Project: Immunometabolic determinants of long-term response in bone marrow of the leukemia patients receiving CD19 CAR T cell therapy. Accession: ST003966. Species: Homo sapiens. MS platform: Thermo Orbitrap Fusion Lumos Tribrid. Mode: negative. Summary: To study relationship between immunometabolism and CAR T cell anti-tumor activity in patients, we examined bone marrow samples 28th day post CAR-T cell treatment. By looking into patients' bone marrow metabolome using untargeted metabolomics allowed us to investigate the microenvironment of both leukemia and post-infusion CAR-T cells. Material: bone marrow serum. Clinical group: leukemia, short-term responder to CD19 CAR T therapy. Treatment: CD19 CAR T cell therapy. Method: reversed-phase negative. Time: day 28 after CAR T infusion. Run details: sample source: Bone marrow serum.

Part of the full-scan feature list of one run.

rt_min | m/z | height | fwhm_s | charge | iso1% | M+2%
1.61 | 173.0092 | 4.0e5 | 5 | - | - | -
1.61 | 369.0603 | 3.8e5 | 2 | - | - | -
1.61 | 294.9700 | 3.3e5 | 5 | - | - | -
1.61 | 176.0281 | 3.0e5 | 5 | - | - | -
1.61 | 336.9291 | 2.8e5 | 6 | - | - | -
1.61 | 453.0182 | 2.7e5 | 5 | - | - | -
1.61 | 326.9474 | 2.7e5 | 5 | - | - | -
1.61 | 184.9549 | 2.7e5 | 5 | - | - | -
1.61 | 435.9587 | 2.7e5 | 4 | - | - | -
1.61 | 412.0732 | 2.6e5 | 5 | - | - | -
1.61 | 248.9785 | 2.6e5 | 6 | - | - | -
1.61 | 426.9639 | 2.5e5 | 4 | - | - | -
1.61 | 324.9596 | 2.4e5 | 6 | - | - | -
1.61 | 627.0885 | 2.4e5 | 4 | - | - | -
1.61 | 310.9693 | 2.4e5 | 5 | - | - | -
1.61 | 361.9494 | 2.4e5 | 6 | - | - | -
1.61 | 250.9517 | 2.3e5 | 2 | - | - | -
1.61 | 213.0016 | 2.3e5 | 5 | - | - | -
1.61 | 320.9439 | 2.2e5 | 5 | - | - | -
1.61 | 281.9049 | 2.2e5 | 5 | - | - | -
1.61 | 132.0382 | 2.2e5 | 5 | - | - | -
1.61 | 483.9475 | 2.2e5 | 5 | - | - | -
1.61 | 457.9980 | 2.0e5 | 5 | - | - | -
1.61 | 523.0521 | 2.0e5 | 2 | - | - | -
1.61 | 336.9762 | 2.0e5 | 6 | - | - | -
1.61 | 144.9235 | 2.0e5 | 6 | - | - | -
1.61 | 315.8849 | 1.8e5 | 5 | - | - | -
1.61 | 448.9456 | 1.7e5 | 4 | - | - | -
1.62 | 252.9470 | 4.5e5 | 5 | - | - | -
1.62 | 304.9734 | 1.9e5 | 6 | - | - | -
1.63 | 643.3179 | 2.8e5 | 2 | - | - | -
1.64 | 129.0194 | 3.1e5 | 5 | - | - | -
1.65 | 333.0942 | 5.1e5 | 3 | - | - | -
1.65 | 311.0499 | 4.8e5 | 3 | - | - | -
1.65 | 483.0309 | 3.2e5 | 3 | - | - | -
1.65 | 420.0831 | 2.8e5 | 3 | - | - | -
1.65 | 111.0202 | 2.2e5 | 3 | - | - | -
1.65 | 387.9848 | 2.2e5 | 2 | - | - | -
1.65 | 398.9810 | 2.1e5 | 3 | - | - | -
1.65 | 376.9989 | 2.0e5 | 3 | - | - | -
1.65 | 130.0509 | 2.0e5 | 4 | - | - | -
1.65 | 367.9271 | 2.0e5 | 3 | - | - | -
1.65 | 466.0412 | 1.7e5 | 3 | - | - | -
1.66 | 331.0913 | 1.3e6 | 2 | - | - | -
1.66 | 279.0596 | 1.1e6 | 2 | - | - | -
1.66 | 185.9940 | 1.0e6 | 3 | - | - | -
1.66 | 334.0050 | 1.0e6 | 2 | 1 | 12 | -
1.66 | 196.0227 | 8.6e5 | 3 | 1 | 7 | -
1.66 | 238.0254 | 8.3e5 | 3 | 1 | 11 | 34
1.66 | 371.0364 | 6.7e5 | 2 | - | - | -
1.66 | 346.0694 | 5.9e5 | 3 | - | - | -
1.66 | 235.9681 | 5.0e5 | 3 | - | - | -
1.66 | 425.0054 | 4.6e5 | 3 | 1 | 24 | -
1.66 | 469.0734 | 3.6e5 | 2 | - | - | -
1.66 | 202.0485 | 3.6e5 | 2 | - | - | -
1.66 | 350.9950 | 3.3e5 | 3 | - | - | -
1.66 | 247.9847 | 3.2e5 | 3 | - | - | -
1.66 | 187.9911 | 2.9e5 | 3 | - | - | -
1.66 | 341.0297 | 2.9e5 | 2 | - | - | -
1.66 | 389.0497 | 2.6e5 | 2 | - | - | -
1.66 | 342.0441 | 2.5e5 | 3 | - | - | -
1.66 | 200.0564 | 2.4e5 | 3 | - | - | -
1.66 | 227.9605 | 2.4e5 | 2 | - | - | -
1.66 | 368.0513 | 2.1e5 | 3 | - | - | -
1.66 | 417.0422 | 2.1e5 | 2 | - | - | -
1.66 | 272.9576 | 2.0e5 | 4 | - | - | -
1.66 | 339.9612 | 2.0e5 | 2 | - | - | -
1.66 | 355.9869 | 1.8e5 | 3 | - | - | -
1.66 | 152.0354 | 1.8e5 | 2 | - | - | -
1.66 | 300.0161 | 1.7e5 | 2 | - | - | -
1.67 | 290.8740 | 4.1e5 | 4 | - | - | -
1.67 | 286.1748 | 3.2e5 | 3 | - | - | -
1.67 | 264.0101 | 2.2e5 | 2 | - | - | -
1.67 | 281.9733 | 1.9e5 | 3 | - | - | -
1.68 | 288.8770 | 4.4e5 | 4 | - | - | -
1.68 | 212.9108 | 2.6e5 | 6 | - | - | -
1.68 | 152.9782 | 2.1e5 | 5 | - | - | -
1.68 | 331.0198 | 2.0e5 | 4 | - | - | -
1.69 | 402.8988 | 9.4e5 | 4 | 1 | 12 | -
1.69 | 538.8736 | 9.2e5 | 4 | 1 | 12 | 7
1.69 | 478.9224 | 7.5e5 | 2 | - | - | -
1.69 | 266.9237 | 4.9e5 | 6 | - | - | -
1.69 | 382.9401 | 4.7e5 | 4 | - | - | -
1.69 | 507.8756 | 3.4e5 | 2 | - | - | -
1.69 | 411.8937 | 3.1e5 | 3 | - | - | -
1.69 | 674.8489 | 2.8e5 | 4 | - | - | -
1.69 | 410.9353 | 2.6e5 | 4 | - | - | -
1.69 | 520.9104 | 2.0e5 | 4 | - | - | -
1.69 | 265.0190 | 1.8e5 | 2 | - | - | -
1.69 | 429.8598 | 1.7e5 | 3 | - | - | -
1.70 | 384.9354 | 6.5e5 | 5 | 1 | 7 | -
1.70 | 160.0616 | 4.1e5 | 3 | - | - | -
1.70 | 351.8434 | 3.7e5 | 5 | - | - | -
1.70 | 334.9113 | 2.7e5 | 5 | - | - | -
1.71 | 170.9416 | 6.4e5 | 7 | - | - | -
1.71 | 180.9732 | 3.4e5 | 7 | - | - | -
1.71 | 190.9047 | 2.8e5 | 6 | - | - | -
1.71 | 353.8405 | 2.4e5 | 5 | - | - | -
1.71 | 164.8362 | 2.0e5 | 8 | - | - | -
1.71 | 188.0565 | 2.0e5 | 3 | - | - | -
